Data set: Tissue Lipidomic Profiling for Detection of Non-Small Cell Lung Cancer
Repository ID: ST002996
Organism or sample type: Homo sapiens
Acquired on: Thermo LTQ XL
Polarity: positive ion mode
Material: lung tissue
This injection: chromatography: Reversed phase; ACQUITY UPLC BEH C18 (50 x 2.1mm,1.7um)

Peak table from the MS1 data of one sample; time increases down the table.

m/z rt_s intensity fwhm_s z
478.389 72 3.6e6 12 -
532.436 72 3.1e6 12 -
638.435 72 3.0e6 15 -
424.426 72 2.9e6 12 -
452.457 72 2.3e6 8 -
533.504 72 2.1e6 6 -
618.483 72 1.8e6 9 -
438.357 72 1.7e6 15 -
286.310 74 1.0e7 23 1
468.325 74 9.5e6 11 1
438.378 74 7.5e6 16 1
370.331 74 6.6e6 11 1
446.420 74 6.4e6 11 1
443.334 74 5.7e6 12 1
360.293 74 4.5e6 11 -
662.402 74 3.6e6 17 -
651.603 74 2.6e6 12 -
375.306 74 2.3e6 16 -
348.238 74 2.3e6 14 -
382.331 74 2.1e6 5 -
496.399 74 1.9e6 16 -
493.388 74 1.4e6 10 -
507.362 75 1.1e7 11 -
660.423 75 8.0e6 11 1
396.347 75 6.2e6 11 1
494.341 75 4.3e6 9 -
394.353 75 3.6e6 20 -
316.230 75 2.7e6 10 -
156.138 75 2.6e6 19 -
623.316 75 2.3e6 12 -
242.284 75 1.8e6 16 -
640.345 75 1.8e6 9 -
863.545 75 1.6e6 15 -
163.116 75 1.5e6 9 -
506.324 75 1.4e6 9 -
280.393 75 1.3e6 9 -
133.101 75 1.2e6 14 -
231.251 75 1.1e6 11 -
506.360 76 1.0e7 9 -
578.381 76 8.1e6 12 1
566.381 76 7.4e6 7 1
404.315 76 4.5e6 9 -
604.397 76 3.5e6 8 -
242.248 76 3.2e6 14 -
210.185 76 2.9e6 12 -
370.404 76 2.8e6 9 -
592.393 76 2.7e6 20 -
565.313 76 2.7e6 9 -
1038.623 76 2.6e6 8 -
142.086 76 2.6e6 94 -
716.397 76 2.2e6 15 -
698.438 76 2.2e6 14 -
118.065 76 2.0e6 24 -
399.308 76 1.8e6 12 -
552.453 76 1.7e6 17 -
876.522 76 1.5e6 20 -
504.404 77 1.1e7 8 1
580.397 77 9.6e6 9 1
344.316 77 7.8e6 9 -
360.256 77 7.4e6 11 1
536.334 77 5.0e6 14 1
609.372 77 4.9e6 9 -
439.341 77 4.4e6 14 -
302.245 77 4.3e6 9 -
430.332 77 3.7e6 6 -
686.439 77 3.6e6 9 -
224.201 77 3.5e6 11 -
342.246 77 2.3e6 9 -
610.334 77 2.1e6 15 -
600.350 77 2.1e6 8 -
552.329 77 2.0e6 17 -
163.148 77 1.7e6 9 -
553.530 77 1.4e6 13 -
114.055 77 1.3e6 31 -
182.154 77 1.3e6 9 -
135.117 77 1.2e6 8 -
161.132 77 1.0e6 9 -
330.246 79 6.9e6 25 -
699.371 79 4.7e6 15 1
860.527 79 3.4e6 25 -
386.272 79 2.7e6 14 -
825.533 79 2.3e6 9 -
196.169 79 2.0e6 14 -
641.776 79 1.6e6 8 -
350.326 79 1.6e6 16 -
954.148 79 1.5e6 9 -
730.464 79 1.4e6 18 -
179.179 79 1.2e6 9 -
440.315 81 5.6e6 9 -
369.384 81 5.5e6 10 -
760.577 81 4.6e6 10 -
468.308 81 4.4e6 11 -
624.350 81 4.0e6 11 -
910.124 81 2.8e6 7 -
804.602 81 2.5e6 8 -
452.322 81 2.4e6 31 -
931.634 81 2.3e6 7 -
696.443 81 2.0e6 9 -
238.216 81 1.3e6 9 -
666.361 81 1.0e6 7 -
513.318 83 1.1e7 11 1
495.308 83 7.9e6 11 1
716.551 83 6.4e6 9 1
268.263 83 5.1e6 13 -
737.480 83 4.7e6 8 1
865.596 83 4.7e6 6 2
887.609 83 3.2e6 9 2
578.346 83 3.0e6 18 -
598.085 83 2.8e6 6 -
428.343 83 2.8e6 10 -
678.433 83 2.7e6 35 -
612.426 83 2.7e6 7 -
477.297 83 2.4e6 10 -
627.435 83 2.0e6 10 -
604.361 83 1.8e6 11 -
428.335 83 1.8e6 14 -
333.300 83 1.7e6 19 -
592.360 83 1.6e6 6 -
672.525 85 1.0e7 7 1
821.570 85 7.3e6 6 2
693.453 85 6.1e6 13 -
652.382 85 5.9e6 7 -
843.582 85 5.1e6 7 2
539.049 85 4.8e6 7 3
564.365 85 4.4e6 11 1
456.394 85 4.3e6 17 -
562.350 85 3.9e6 14 1
568.400 85 3.5e6 7 3
395.363 85 3.4e6 4 -
370.368 85 3.2e6 8 -
228.196 85 3.0e6 8 -
583.410 85 3.0e6 14 -
498.389 85 2.7e6 10 -
862.542 85 2.5e6 27 -
466.330 85 2.3e6 8 -
534.391 85 2.1e6 6 -
435.395 85 2.0e6 6 -
467.373 85 2.0e6 20 -
578.478 85 2.0e6 5 -
488.409 85 1.8e6 7 -
632.428 85 1.8e6 25 -
888.559 85 1.5e6 7 -
878.537 85 1.3e6 7 -
554.462 85 8.9e5 7 -
530.405 86 9.7e6 9 1
799.557 86 8.0e6 5 2
638.402 86 7.6e6 7 1
777.543 86 6.5e6 5 -
808.567 86 5.5e6 13 1
494.359 86 3.2e6 11 -
614.381 86 2.7e6 15 -
848.561 86 2.4e6 29 -
588.365 86 2.3e6 11 -
392.292 86 2.0e6 7 -
490.329 86 1.9e6 5 -
404.352 86 1.6e6 7 -
357.311 86 1.6e6 13 -
818.516 86 1.3e6 10 -
535.519 87 1.1e7 5 -
376.318 87 8.9e6 11 1
649.427 87 8.4e6 15 -
755.530 87 6.9e6 5 2
666.397 87 3.4e6 7 -
713.457 87 2.6e6 14 -
358.241 87 2.6e6 15 -
608.429 87 2.6e6 15 -
590.381 87 2.4e6 21 -
716.449 87 2.0e6 21 -
704.449 87 1.8e6 13 -
270.315 88 1.1e7 15 1
605.402 88 1.0e7 9 -
326.305 88 9.6e6 13 -
511.519 88 7.7e6 8 -
589.428 88 6.7e6 9 -
733.518 88 6.2e6 6 2
421.271 88 5.5e6 9 -
633.454 88 4.1e6 9 -
634.407 88 2.7e6 17 -
602.382 88 1.8e6 16 -
610.405 88 1.5e6 6 -
545.402 90 9.5e6 7 1
561.376 90 8.6e6 8 1
314.341 90 8.1e6 21 -
460.415 90 7.8e6 10 1
316.321 90 5.8e6 10 -
427.389 90 4.2e6 10 -
714.469 90 4.1e6 21 -
496.376 90 4.1e6 13 -
524.338 90 3.2e6 12 -
646.443 90 2.6e6 11 -
689.491 90 2.4e6 7 -
384.310 90 2.2e6 21 -
712.005 90 1.9e6 9 -
620.428 90 1.5e6 11 -
546.352 92 1.1e7 10 1
496.420 92 9.9e6 10 1
372.347 92 9.4e6 12 1
501.376 92 8.0e6 9 -
524.330 92 6.9e6 13 -
330.300 92 6.4e6 17 1
